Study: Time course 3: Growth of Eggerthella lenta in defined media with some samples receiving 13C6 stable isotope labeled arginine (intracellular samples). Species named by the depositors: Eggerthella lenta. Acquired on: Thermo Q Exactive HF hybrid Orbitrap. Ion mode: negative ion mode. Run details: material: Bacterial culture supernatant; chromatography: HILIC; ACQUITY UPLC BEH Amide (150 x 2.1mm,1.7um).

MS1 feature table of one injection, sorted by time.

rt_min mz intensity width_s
2.34 284.9693 2.5e4 5
2.34 100.9610 2.3e4 13
2.34 326.8303 1.7e4 45
2.35 173.9262 2.3e5 6
2.35 297.9537 2.2e5 5
2.35 118.0510 1.5e5 188
2.35 110.6914 8.9e4 4
2.35 129.9364 7.6e4 5
2.35 146.9966 7.0e4 5
2.35 251.9482 6.6e4 4
2.35 210.9163 6.5e4 5
2.35 212.9453 5.4e4 6
2.35 129.9758 4.3e4 146
2.35 231.9984 2.8e4 16
2.35 404.8810 2.6e4 6
2.35 212.0200 2.6e4 5
2.35 80.9749 2.3e4 11
2.35 194.9813 2.3e4 3
2.35 102.9568 2.1e4 8
2.35 148.9938 2.0e4 9
2.35 357.8807 1.5e4 14
2.35 276.0177 1.5e4 20
2.35 61.0101 1.3e4 5
2.36 180.8997 2.1e5 7
2.36 258.9507 1.8e5 5
2.36 208.9185 9.2e4 5
2.36 96.9601 7.4e4 43
2.36 285.9088 7.3e4 5
2.36 339.8385 6.8e4 48
2.36 179.0075 6.6e4 5
2.36 84.0091 6.3e4 6
2.36 174.0156 5.9e4 7
2.36 182.8968 5.9e4 9
2.36 172.8679 5.6e4 15
2.36 275.8799 4.2e4 16
2.36 246.9216 4.2e4 5
2.36 101.9337 3.9e4 7
2.36 229.8743 3.6e4 14
2.36 452.8635 3.6e4 5
2.36 190.8794 3.3e4 29
2.36 324.9380 3.0e4 5
2.36 138.9068 2.9e4 9
2.36 214.9401 2.9e4 5
2.36 231.8671 2.8e4 18
2.36 225.0131 2.7e4 6
2.36 143.9520 2.5e4 10
2.36 146.9060 2.4e4 9
2.36 213.0736 2.3e4 4
2.36 350.8681 2.2e4 7
2.36 174.9262 2.2e4 8
2.36 178.0510 2.0e4 20
2.36 311.1689 2.0e4 15
2.36 98.9393 1.8e4 10
2.36 271.9211 1.6e4 8
2.37 82.9542 1.7e5 6
2.37 170.8709 9.5e4 7
2.37 225.8974 7.9e4 8
2.37 260.9463 7.8e4 5
2.37 126.8810 5.2e4 7
2.37 68.0142 4.4e4 169
2.37 265.1481 3.6e4 7
2.37 281.9488 3.4e4 9
2.37 227.8945 2.9e4 10
2.37 325.1845 2.9e4 10
2.37 62.9854 2.7e4 6
2.37 184.8898 2.7e4 8
2.37 248.8873 2.3e4 7
2.37 145.9308 2.3e4 11
2.37 92.9200 2.2e4 10
2.37 191.0005 1.8e4 43
2.37 166.8332 1.5e4 26
2.38 84.9513 6.7e4 7
2.38 190.8884 4.3e4 6
2.38 165.0226 4.2e4 46
2.38 197.0433 3.1e4 9
2.38 158.8468 2.9e4 10
2.38 188.8877 2.7e4 10
2.38 165.0191 2.6e4 10
2.38 187.8887 2.5e4 12
2.38 102.9336 2.3e4 14
2.38 112.9896 2.0e4 8
2.38 161.8426 1.8e4 4
2.38 335.8622 1.8e4 7
2.38 189.8098 1.6e4 12
2.39 274.9863 5.1e4 11
2.39 146.9709 2.3e4 14
2.39 126.9359 2.0e4 8
2.41 258.8192 1.8e4 17
2.41 136.8944 1.5e4 41
2.42 248.9527 3.0e4 21
2.42 96.0092 2.1e4 9
2.42 209.8340 1.6e4 29
2.42 253.8270 1.5e4 18
2.43 139.8728 1.3e4 44
2.44 212.0176 2.6e4 44
2.44 214.8205 1.9e4 6
2.44 291.9766 1.7e4 4
2.44 166.8917 1.4e4 21
2.45 206.0823 2.2e5 9
2.45 130.0510 1.1e5 85
2.45 102.0197 9.6e4 106
2.45 146.9413 2.4e4 23
2.45 310.9670 1.8e4 7
2.45 256.8223 1.7e4 11
2.45 126.0309 1.7e4 21
2.45 190.9388 1.6e4 9
2.45 149.0305 1.3e4 13
2.47 191.9285 2.8e4 59
2.47 190.9751 2.4e4 5
2.47 138.8602 2.4e4 105
2.47 214.8681 1.5e4 15
2.47 190.9176 1.4e4 3
2.48 99.0089 5.1e4 10
2.48 190.9779 2.8e4 28
2.48 214.9370 2.3e4 9
2.48 187.9075 1.9e4 24
2.48 110.0248 1.3e4 54
2.49 110.9997 4.0e4 8
2.49 231.9499 1.8e4 25
2.50 124.8912 2.2e4 14
2.50 353.8492 1.8e4 32
2.50 246.9278 1.6e4 24
2.50 215.0744 1.5e4 34
2.50 301.9196 1.5e4 17
2.50 237.9305 1.4e4 26
2.51 103.0401 1.8e5 6
2.51 190.8821 2.2e4 8
2.51 231.8689 1.7e4 40
2.51 205.9235 1.6e4 18
2.53 253.0932 1.8e4 7
2.53 299.8664 1.8e4 20
2.54 297.8694 1.7e4 20
2.55 214.8236 2.2e4 35
2.56 187.8152 1.8e4 37
2.57 91.0069 3.1e4 18
2.57 326.0997 2.3e4 6
2.57 382.0116 1.7e4 6
2.57 386.0060 1.5e4 6
2.57 498.7845 1.4e4 60
2.59 135.0106 8.4e4 5
2.59 341.0080 1.9e4 7
2.60 355.0762 1.7e5 7
2.60 71.7727 1.7e4 8
2.60 387.0137 1.7e4 7
2.60 71.7739 1.6e4 7
2.61 125.0357 1.8e4 8
2.61 391.1186 1.6e4 6
2.61 347.0895 1.4e4 7
2.62 348.0858 6.9e4 7
2.62 267.0796 2.4e4 6
2.62 325.0448 2.0e4 7
2.62 313.0850 2.0e4 5
2.62 167.0351 1.5e4 7
2.62 391.0238 1.4e4 7
2.64 132.0154 1.6e4 3
2.64 399.0834 1.4e4 4
2.64 222.9136 1.3e4 15
2.65 90.9870 3.8e4 4
2.65 221.0297 2.1e4 10
2.65 146.9714 1.9e4 14
2.65 146.9065 1.8e4 13
2.65 196.9219 1.5e4 16
2.65 150.9163 1.3e4 17
2.66 188.0752 9.1e4 15
2.66 131.0350 8.8e4 9
2.66 133.0121 6.9e4 7
2.66 165.0225 3.4e4 19
2.66 175.0241 2.1e4 18
2.66 185.8959 1.5e4 25
2.67 91.0195 4.7e4 3
2.67 172.0074 2.7e4 10
2.67 230.0129 1.5e4 5
2.67 182.9194 1.5e4 43
2.69 115.0149 1.7e5 6
2.70 132.0156 3.2e4 5
2.70 168.0666 1.4e4 4
2.71 191.0732 2.9e4 4
2.71 145.0314 2.1e4 5
2.72 135.0107 2.1e5 8
2.72 214.0181 4.6e4 8
2.72 140.9861 4.6e4 10
2.73 113.0086 2.5e4 31
2.73 117.0001 2.2e4 19
2.73 108.9356 1.9e4 44
2.75 134.0142 6.3e4 8
2.75 212.1311 2.4e4 24
2.77 61.9795 5.2e4 14
2.77 195.0115 1.5e4 21
2.79 105.0172 2.2e5 21
2.79 205.0141 2.0e5 15
2.79 104.0209 1.3e5 20
2.79 132.0157 7.9e4 5
2.79 91.0201 5.4e4 21
2.79 206.0316 4.1e4 13
2.79 247.0051 2.7e4 19
2.79 201.9833 2.0e4 34
2.79 248.0248 1.6e4 13
2.79 112.9809 1.5e4 10
2.80 133.0121 1.5e5 20
2.80 204.0177 1.3e5 16
